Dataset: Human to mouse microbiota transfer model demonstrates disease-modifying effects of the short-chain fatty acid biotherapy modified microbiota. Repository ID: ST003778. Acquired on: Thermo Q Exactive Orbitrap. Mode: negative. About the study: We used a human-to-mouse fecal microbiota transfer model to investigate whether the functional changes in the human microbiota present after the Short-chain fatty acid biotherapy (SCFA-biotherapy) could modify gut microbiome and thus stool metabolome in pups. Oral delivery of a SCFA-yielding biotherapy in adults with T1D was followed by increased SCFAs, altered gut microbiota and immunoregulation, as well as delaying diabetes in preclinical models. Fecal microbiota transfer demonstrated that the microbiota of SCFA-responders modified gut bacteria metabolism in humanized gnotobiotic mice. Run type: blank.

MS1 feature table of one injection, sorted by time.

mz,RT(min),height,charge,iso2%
473.3106,12.84,7.5e4,-,-
732.0913,12.86,1.4e5,-,-
122.9763,12.86,1.2e5,-,-
507.8350,12.86,1.0e5,-,-
944.0153,12.86,9.3e4,-,-
599.8325,12.86,9.0e4,-,-
830.7265,12.86,8.6e4,-,-
666.7788,12.86,8.0e4,-,-
91.6385,12.86,6.4e4,-,-
283.9062,12.86,6.2e4,-,-
274.9260,12.86,5.7e4,-,-
221.0821,12.86,5.5e4,-,-
140.9589,12.86,5.1e4,-,-
537.8304,12.87,1.5e5,-,-
643.7945,12.87,9.6e4,-,-
966.0095,12.87,8.6e4,-,-
239.9296,12.87,7.2e4,-,-
129.0556,12.87,5.8e4,-,-
824.6502,12.87,5.8e4,-,-
357.9078,12.87,4.5e4,-,-
522.8051,12.89,6.0e4,-,-
88.0402,12.89,4.7e4,-,-
473.8587,12.90,1.4e5,-,-
102.0560,12.90,1.1e5,-,-
122.9576,12.90,1.1e5,-,-
813.7286,12.90,9.6e4,-,-
145.9707,12.90,6.5e4,-,-
184.9851,12.92,1.1e5,-,-
122.9837,12.92,8.9e4,-,-
719.7625,12.92,7.1e4,-,-
91.6384,12.92,6.0e4,-,-
170.9967,12.92,5.9e4,-,-
144.9595,12.92,5.7e4,-,-
396.8601,12.92,4.3e4,-,-
144.9870,12.93,1.0e5,-,-
810.7257,12.93,6.4e4,-,-
508.8371,12.95,6.0e4,-,-
453.3340,12.95,4.8e4,-,-
377.9823,12.97,7.0e4,-,-
142.9629,12.97,6.3e4,-,-
129.0921,12.97,5.2e4,-,-
362.8907,12.97,3.8e4,-,-
252.0682,12.98,1.3e5,-,-
939.6998,12.98,5.4e4,-,-
103.4127,12.98,4.2e4,-,-
760.7488,13.00,1.5e5,-,-
158.9441,13.00,1.2e5,-,-
233.1546,13.00,6.8e4,-,-
220.1786,13.00,6.6e4,-,-
906.6911,13.00,5.4e4,-,-
465.4181,13.00,4.0e4,-,-
239.9295,13.01,9.0e4,-,-
640.7835,13.01,8.0e4,-,-
292.9117,13.01,7.1e4,-,-
91.0220,13.01,4.9e4,-,-
100.9592,13.01,3.5e4,-,-
318.0400,13.03,1.4e5,-,-
273.9252,13.03,1.0e5,-,-
663.8049,13.03,1.0e5,-,-
116.9344,13.03,6.7e4,-,-
456.8331,13.03,4.7e4,-,-
103.0148,13.03,4.6e4,-,-
765.4055,13.03,3.9e4,-,-
294.8903,13.04,8.2e4,-,-
188.9160,13.04,8.1e4,-,-
769.7656,13.04,7.9e4,-,-
286.9226,13.04,7.9e4,-,-
358.0326,13.04,5.9e4,-,-
156.9364,13.04,5.3e4,-,-
154.0874,13.04,4.4e4,-,-
705.7961,13.06,7.4e4,-,-
184.9954,13.06,5.5e4,-,-
182.9556,13.06,5.4e4,-,-
157.0507,13.06,5.3e4,-,-
716.7516,13.07,1.2e5,-,-
206.9295,13.07,6.0e4,-,-
485.8525,13.07,5.7e4,-,-
250.1449,13.07,5.1e4,-,-
864.7250,13.09,8.3e4,-,-
666.7797,13.09,6.1e4,-,-
840.6961,13.09,5.4e4,-,-
412.4350,13.09,5.1e4,-,-
119.0348,13.09,4.9e4,-,-
122.9848,13.09,4.8e4,-,-
151.0399,13.09,4.7e4,-,-
87.0086,13.09,4.4e4,-,-
101.0124,13.09,4.2e4,-,-
122.9576,13.10,1.0e5,-,-
188.9625,13.10,9.5e4,-,-
144.9546,13.10,8.7e4,-,-
787.3963,13.10,8.1e4,-,-
166.9425,13.10,8.1e4,-,-
122.9520,13.10,8.0e4,-,-
972.6757,13.10,7.9e4,-,-
580.3135,13.10,7.5e4,-,-
142.9306,13.10,4.6e4,-,-
836.0475,13.12,7.1e4,-,-
930.6039,13.12,4.2e4,-,-
548.8185,13.14,9.4e4,-,-
442.8577,13.14,8.8e4,-,-
714.4746,13.14,6.9e4,-,-
288.1948,13.14,5.1e4,-,-
140.9599,13.14,4.0e4,-,-
162.9532,13.15,9.3e4,-,-
894.6955,13.15,7.3e4,-,-
221.0821,13.15,5.8e4,-,-
297.2436,13.15,5.5e4,-,-
100.9723,13.17,1.3e5,-,-
188.9674,13.17,9.8e4,-,-
686.2776,13.17,9.1e4,-,-
919.6915,13.17,8.9e4,-,-
655.2859,13.17,8.3e4,-,-
936.6891,13.17,6.4e4,-,-
184.9374,13.17,4.8e4,-,-
269.2481,13.17,3.8e4,-,-
689.4400,13.20,6.8e4,-,-
752.0753,13.20,6.5e4,-,-
377.9828,13.20,5.7e4,-,-
112.0403,13.20,3.9e4,-,-
683.8159,13.21,7.6e4,-,-
1003.6645,13.21,6.4e4,-,-
838.0551,13.21,6.3e4,-,-
845.2242,13.21,5.8e4,-,-
159.0660,13.21,4.7e4,-,-
524.8680,13.21,4.5e4,-,-
170.9967,13.23,7.7e4,-,-
792.2422,13.23,6.5e4,-,-
858.0367,13.23,6.3e4,-,-
188.9570,13.24,7.3e4,-,-
294.8904,13.24,6.5e4,-,-
325.9040,13.24,6.1e4,-,-
343.8785,13.24,5.0e4,-,-
254.0346,13.24,4.4e4,-,-
727.7629,13.26,6.6e4,-,-
630.8325,13.26,5.2e4,-,-
420.8742,13.26,4.8e4,-,-
683.7676,13.26,3.8e4,-,-
92.0655,13.26,3.7e4,-,-
115.0037,13.27,1.4e5,-,-
746.7495,13.27,1.2e5,-,-
767.7420,13.27,6.2e4,-,-
292.9117,13.27,5.7e4,-,-
789.7306,13.27,5.4e4,-,-
821.7160,13.29,1.0e5,-,-
992.6701,13.29,7.5e4,-,-
858.7135,13.29,7.1e4,-,-
893.7696,13.29,5.4e4,-,-
686.7779,13.29,4.6e4,-,-
798.7929,13.29,4.4e4,-,-
704.7604,13.31,5.2e4,-,-
451.8769,13.31,4.6e4,-,-
508.8366,13.31,4.5e4,-,-
205.1599,13.31,4.2e4,-,-
200.9330,13.31,3.7e4,-,-
368.8697,13.31,3.6e4,-,-
188.9117,13.32,6.6e4,-,-
184.9410,13.32,5.2e4,-,-
779.7288,13.32,5.1e4,-,-
597.3860,13.32,4.8e4,-,-
279.2486,13.32,4.8e4,-,-
144.9909,13.32,4.2e4,-,-
160.9422,13.32,4.1e4,-,-
122.9769,13.34,6.8e4,-,-
390.3754,13.34,5.5e4,-,-
126.9049,13.34,5.2e4,-,-
672.8241,13.34,5.0e4,-,-
726.7481,13.34,4.9e4,-,-
239.1401,13.34,4.0e4,-,-
871.6923,13.34,3.7e4,-,-
166.9352,13.34,3.7e4,-,-
841.7140,13.35,1.2e5,-,-
1116.6309,13.35,7.5e4,-,-
534.8255,13.35,5.0e4,-,-
181.9590,13.35,4.8e4,-,-
504.8588,13.37,8.8e4,-,-
739.2589,13.37,6.8e4,-,-
156.9501,13.37,3.9e4,-,-
614.7995,13.38,6.6e4,-,-
368.8851,13.38,6.2e4,-,-
580.8130,13.38,5.9e4,-,-
524.8282,13.38,5.4e4,-,-
100.9790,13.40,1.5e5,-,-
811.7569,13.40,5.1e4,-,-
377.9828,13.40,4.9e4,-,-
447.8323,13.40,4.1e4,-,-
250.1447,13.40,4.1e4,-,-
91.6386,13.40,4.0e4,-,-
273.9250,13.40,3.5e4,-,-
618.8025,13.42,5.9e4,-,-
777.7392,13.42,5.7e4,-,-
141.9663,13.42,5.2e4,-,-
673.7648,13.42,4.9e4,-,-
898.2066,13.42,4.3e4,-,-
135.0307,13.42,3.9e4,-,-
122.9829,13.43,6.9e4,-,-
727.7673,13.43,4.8e4,-,-
711.4312,13.43,4.7e4,-,-
772.2427,13.43,4.7e4,-,-
428.8591,13.43,4.6e4,-,-
562.7982,13.43,4.3e4,-,-
